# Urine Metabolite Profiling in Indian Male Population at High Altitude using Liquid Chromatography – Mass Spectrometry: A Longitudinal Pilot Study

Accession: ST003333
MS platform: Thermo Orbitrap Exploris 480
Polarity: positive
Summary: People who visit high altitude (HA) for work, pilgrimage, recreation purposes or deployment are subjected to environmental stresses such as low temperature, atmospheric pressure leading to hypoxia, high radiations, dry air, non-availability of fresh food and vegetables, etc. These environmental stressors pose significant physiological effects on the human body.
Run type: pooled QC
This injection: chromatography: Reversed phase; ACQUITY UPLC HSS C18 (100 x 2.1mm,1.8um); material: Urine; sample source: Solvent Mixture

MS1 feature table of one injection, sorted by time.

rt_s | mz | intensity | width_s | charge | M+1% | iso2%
376 | 578.3389 | 1.3e7 | 4 | 1 | 25 | -
376 | 433.2374 | 8.8e6 | 4 | - | - | -
376 | 303.1555 | 6.4e6 | 4 | - | - | -
376 | 466.2654 | 5.0e6 | 7 | - | - | -
376 | 177.1276 | 4.5e6 | 10 | - | - | -
376 | 212.1284 | 3.8e6 | 8 | - | - | -
376 | 159.1170 | 3.4e6 | 12 | - | - | -
376 | 137.0599 | 3.2e6 | 6 | - | - | -
377 | 281.1055 | 1.1e7 | 4 | - | - | -
377 | 535.2746 | 9.1e6 | 4 | - | - | -
377 | 129.0660 | 9.0e6 | 5 | - | - | -
377 | 239.1394 | 7.5e6 | 5 | - | - | -
377 | 370.2091 | 7.3e6 | 4 | - | - | -
377 | 390.2494 | 6.3e6 | 4 | - | - | -
377 | 147.0766 | 6.2e6 | 5 | - | - | -
377 | 513.2928 | 5.8e6 | 4 | - | - | -
377 | 226.3710 | 3.6e6 | 6 | - | - | -
377 | 295.1058 | 3.2e6 | 4 | - | - | -
377 | 111.0806 | 3.0e6 | 6 | - | - | -
377 | 253.1801 | 2.9e6 | 6 | - | - | -
377 | 101.0711 | 2.8e6 | 5 | - | - | -
377 | 211.1444 | 2.7e6 | 4 | - | - | -
377 | 128.1071 | 2.4e6 | 5 | - | - | -
377 | 270.1703 | 2.3e6 | 10 | - | - | -
378 | 608.3860 | 2.0e7 | 5 | 1 | 30 | -
378 | 386.2180 | 1.6e7 | 4 | 1 | 27 | -
378 | 801.6534 | 1.1e7 | 4 | - | - | -
378 | 801.9040 | 1.0e7 | 4 | - | - | -
378 | 360.2136 | 8.4e6 | 4 | - | - | -
378 | 290.1426 | 4.4e6 | 5 | - | - | -
378 | 237.1852 | 3.3e6 | 7 | - | - | -
379 | 502.2292 | 9.2e6 | 4 | - | - | -
379 | 403.1971 | 4.6e6 | 14 | - | - | -
379 | 313.1650 | 4.4e6 | 5 | - | - | -
379 | 433.1137 | 4.3e6 | 6 | - | - | -
379 | 802.1547 | 4.2e6 | 4 | - | - | -
379 | 458.2031 | 3.9e6 | 6 | - | - | -
379 | 208.0971 | 3.8e6 | 6 | - | - | -
379 | 432.2602 | 3.7e6 | 4 | - | - | -
379 | 641.5239 | 3.6e6 | 4 | - | - | -
379 | 410.1487 | 3.3e6 | 4 | - | - | -
379 | 167.0705 | 3.2e6 | 6 | - | - | -
379 | 200.1284 | 3.1e6 | 7 | - | - | -
379 | 801.4027 | 3.1e6 | 4 | 1 | 75 | -
379 | 227.1645 | 2.4e6 | 5 | - | - | -
379 | 436.1821 | 2.3e6 | 13 | - | - | -
379 | 441.1766 | 2.3e6 | 5 | - | - | -
379 | 284.1498 | 2.2e6 | 7 | - | - | -
380 | 443.1921 | 9.6e6 | 4 | - | - | -
380 | 560.9976 | 8.9e6 | 3 | 3 | 93 | -
380 | 382.1715 | 8.6e6 | 10 | - | - | -
380 | 249.1489 | 8.5e6 | 6 | - | - | -
380 | 840.9923 | 8.2e6 | 4 | 2 | 77 | -
380 | 258.1340 | 4.6e6 | 5 | - | - | -
380 | 460.2187 | 4.2e6 | 5 | - | - | -
380 | 222.1128 | 4.2e6 | 4 | - | - | -
380 | 242.1391 | 3.9e6 | 5 | - | - | -
380 | 354.1766 | 3.7e6 | 5 | - | - | -
380 | 592.3183 | 3.6e6 | 4 | - | - | -
380 | 434.1665 | 3.6e6 | 4 | - | - | -
380 | 503.2236 | 3.4e6 | 4 | - | - | -
380 | 234.1162 | 3.2e6 | 4 | - | - | -
380 | 440.2134 | 3.1e6 | 7 | - | - | -
380 | 425.1816 | 3.1e6 | 3 | - | - | -
380 | 416.1559 | 2.4e6 | 7 | - | - | -
380 | 300.1811 | 2.0e6 | 8 | - | - | -
381 | 185.1175 | 1.8e7 | 6 | 1 | 10 | -
381 | 167.1069 | 1.8e7 | 7 | 1 | 11 | -
381 | 361.1500 | 1.3e7 | 5 | 1 | 18 | -
381 | 183.1858 | 9.2e6 | 4 | - | - | -
381 | 669.2662 | 9.1e6 | 3 | - | - | -
381 | 322.1689 | 6.7e6 | 7 | - | - | -
381 | 280.1546 | 6.1e6 | 4 | - | - | -
381 | 248.0921 | 5.9e6 | 4 | - | - | -
381 | 776.3918 | 4.7e6 | 4 | - | - | -
381 | 107.0857 | 3.5e6 | 6 | - | - | -
381 | 332.1532 | 3.3e6 | 8 | - | - | -
381 | 371.1708 | 3.2e6 | 5 | - | - | -
381 | 285.1337 | 3.2e6 | 10 | - | - | -
381 | 166.0865 | 3.1e6 | 5 | - | - | -
381 | 279.1349 | 3.0e6 | 7 | - | - | -
381 | 253.0931 | 2.8e6 | 4 | - | - | -
381 | 246.1340 | 2.1e6 | 7 | - | - | -
382 | 372.2387 | 1.6e7 | 4 | 1 | 21 | -
382 | 420.1872 | 1.3e7 | 5 | 1 | 16 | -
382 | 622.3651 | 1.0e7 | 4 | - | - | -
382 | 387.2021 | 7.7e6 | 4 | - | - | -
382 | 456.1885 | 6.5e6 | 5 | - | - | -
382 | 544.1856 | 5.8e6 | 4 | - | - | -
382 | 294.1704 | 5.5e6 | 5 | - | - | -
382 | 383.1319 | 5.1e6 | 5 | - | - | -
382 | 342.2281 | 4.8e6 | 4 | - | - | -
382 | 418.2808 | 3.8e6 | 5 | - | - | -
382 | 259.1657 | 3.7e6 | 4 | - | - | -
382 | 394.2088 | 3.5e6 | 7 | - | - | -
382 | 395.2548 | 2.8e6 | 5 | - | - | -
383 | 306.1739 | 1.6e7 | 4 | - | - | -
383 | 638.0259 | 1.6e7 | 4 | 3 | 94 | -
383 | 652.4121 | 1.5e7 | 4 | - | - | -
383 | 956.5355 | 1.4e7 | 3 | 2 | 102 | -
383 | 194.0814 | 1.4e7 | 5 | - | - | -
383 | 119.0493 | 1.4e7 | 5 | - | - | -
383 | 559.2757 | 8.9e6 | 4 | - | - | -
383 | 384.1483 | 7.7e6 | 6 | - | - | -
383 | 343.1393 | 5.1e6 | 6 | - | - | -
383 | 296.1497 | 5.0e6 | 4 | - | - | -
383 | 225.1125 | 4.8e6 | 12 | - | - | -
383 | 484.2396 | 4.4e6 | 7 | - | - | -
383 | 325.1287 | 4.3e6 | 4 | - | - | -
383 | 421.1825 | 4.2e6 | 5 | - | - | -
383 | 404.1558 | 2.8e6 | 4 | - | - | -
383 | 554.2240 | 2.8e6 | 5 | - | - | -
383 | 245.1176 | 2.7e6 | 7 | - | - | -
383 | 388.1794 | 2.5e6 | 9 | - | - | -
383 | 318.1915 | 2.4e6 | 8 | - | - | -
383 | 123.1170 | 2.1e6 | 27 | - | - | -
384 | 550.2325 | 1.8e7 | 4 | - | - | -
384 | 360.2135 | 1.1e7 | 4 | - | - | -
384 | 467.1305 | 8.8e6 | 5 | - | - | -
384 | 232.0705 | 8.8e6 | 4 | - | - | -
384 | 400.1431 | 3.2e6 | 3 | - | - | -
384 | 363.2029 | 3.1e6 | 7 | - | - | -
384 | 279.1232 | 2.8e6 | 7 | - | - | -
385 | 471.2345 | 1.6e7 | 9 | 1 | 30 | -
385 | 260.1860 | 1.0e7 | 5 | - | - | -
385 | 398.1275 | 9.4e6 | 4 | 1 | 37 | -
385 | 258.1704 | 4.2e6 | 4 | - | - | -
385 | 252.1433 | 3.8e6 | 5 | - | - | -
385 | 333.1371 | 3.7e6 | 4 | - | - | -
385 | 503.2794 | 3.1e6 | 4 | - | - | -
385 | 480.1886 | 2.1e6 | 11 | - | - | -
385 | 290.1966 | 2.1e6 | 5 | - | - | -
386 | 381.1762 | 1.9e7 | 4 | - | - | -
386 | 388.2336 | 1.5e7 | 5 | 1 | 22 | -
386 | 253.1439 | 1.3e7 | 11 | 1 | 15 | -
386 | 187.1331 | 1.3e7 | 4 | - | - | -
386 | 345.1549 | 1.1e7 | 5 | - | - | -
386 | 398.2027 | 1.1e7 | 4 | - | - | -
386 | 464.2134 | 9.4e6 | 7 | 1 | 17 | -
386 | 205.1437 | 9.3e6 | 4 | - | - | -
386 | 403.1582 | 7.2e6 | 4 | - | - | -
386 | 386.1638 | 6.9e6 | 4 | - | - | -
386 | 478.1928 | 6.8e6 | 9 | - | - | -
386 | 235.1332 | 5.5e6 | 32 | - | - | -
386 | 421.1249 | 5.5e6 | 5 | - | - | -
386 | 429.1763 | 5.4e6 | 6 | - | - | -
386 | 354.2281 | 4.6e6 | 5 | - | - | -
386 | 141.1276 | 4.5e6 | 4 | - | - | -
386 | 298.1653 | 4.4e6 | 4 | - | - | -
386 | 151.1119 | 3.9e6 | 20 | - | - | -
386 | 263.0522 | 3.5e6 | 4 | - | - | -
386 | 449.2029 | 3.2e6 | 8 | - | - | -
387 | 201.1124 | 1.4e7 | 4 | - | - | -
387 | 435.1617 | 1.3e7 | 4 | 1 | 21 | -
387 | 374.2544 | 1.1e7 | 5 | 1 | 26 | -
387 | 297.0908 | 9.6e6 | 4 | - | - | -
387 | 199.0968 | 8.4e6 | 5 | - | - | -
387 | 252.1234 | 7.0e6 | 8 | - | - | -
387 | 462.1978 | 6.9e6 | 5 | - | - | -
387 | 291.1320 | 6.2e6 | 6 | - | - | -
387 | 344.1710 | 5.9e6 | 5 | - | - | -
387 | 508.2186 | 5.4e6 | 6 | - | - | -
387 | 251.1393 | 4.2e6 | 4 | - | - | -
387 | 588.1752 | 3.8e6 | 6 | - | - | -
387 | 437.1774 | 3.8e6 | 5 | - | - | -
387 | 170.0603 | 3.6e6 | 6 | - | - | -
387 | 346.1325 | 3.2e6 | 10 | - | - | -
387 | 446.2029 | 3.1e6 | 8 | - | - | -
387 | 427.1595 | 2.1e6 | 7 | - | - | -
388 | 218.1213 | 1.8e7 | 4 | - | - | -
388 | 181.0862 | 1.1e7 | 5 | - | - | -
388 | 648.1963 | 9.3e6 | 5 | 1 | 32 | -
388 | 201.0947 | 8.5e6 | 4 | - | - | -
388 | 696.4382 | 8.2e6 | 4 | - | - | -
388 | 163.0756 | 7.4e6 | 5 | - | - | -
388 | 387.1659 | 7.2e6 | 5 | - | - | -
388 | 568.2396 | 6.3e6 | 5 | 1 | 38 | -
388 | 362.1816 | 6.0e6 | 7 | - | - | -
388 | 123.0806 | 5.5e6 | 5 | - | - | -
388 | 217.1226 | 5.5e6 | 15 | - | - | -
388 | 311.1970 | 5.4e6 | 4 | - | - | -
388 | 289.1650 | 4.7e6 | 8 | - | - | -
388 | 405.1764 | 4.0e6 | 11 | - | - | -
388 | 357.1187 | 3.0e6 | 4 | - | - | -
388 | 299.2082 | 2.8e6 | 4 | - | - | -
389 | 458.2030 | 1.5e7 | 5 | 1 | 20 | -
389 | 446.1488 | 7.3e6 | 4 | - | - | -
389 | 264.1269 | 6.4e6 | 6 | - | - | -
389 | 618.1859 | 5.6e6 | 5 | - | - | -
389 | 329.1600 | 4.3e6 | 8 | - | - | -
389 | 238.1077 | 3.7e6 | 5 | - | - | -
389 | 538.2291 | 3.4e6 | 5 | - | - | -
389 | 205.0896 | 2.8e6 | 7 | - | - | -
390 | 551.1851 | 7.7e6 | 4 | - | - | -
390 | 390.2494 | 6.7e6 | 5 | - | - | -
390 | 399.1671 | 6.2e6 | 8 | - | - | -
390 | 346.0674 | 6.1e6 | 4 | - | - | -
390 | 360.1659 | 5.9e6 | 5 | - | - | -
390 | 191.0706 | 5.9e6 | 4 | - | - | -
390 | 206.0815 | 5.4e6 | 5 | - | - | -
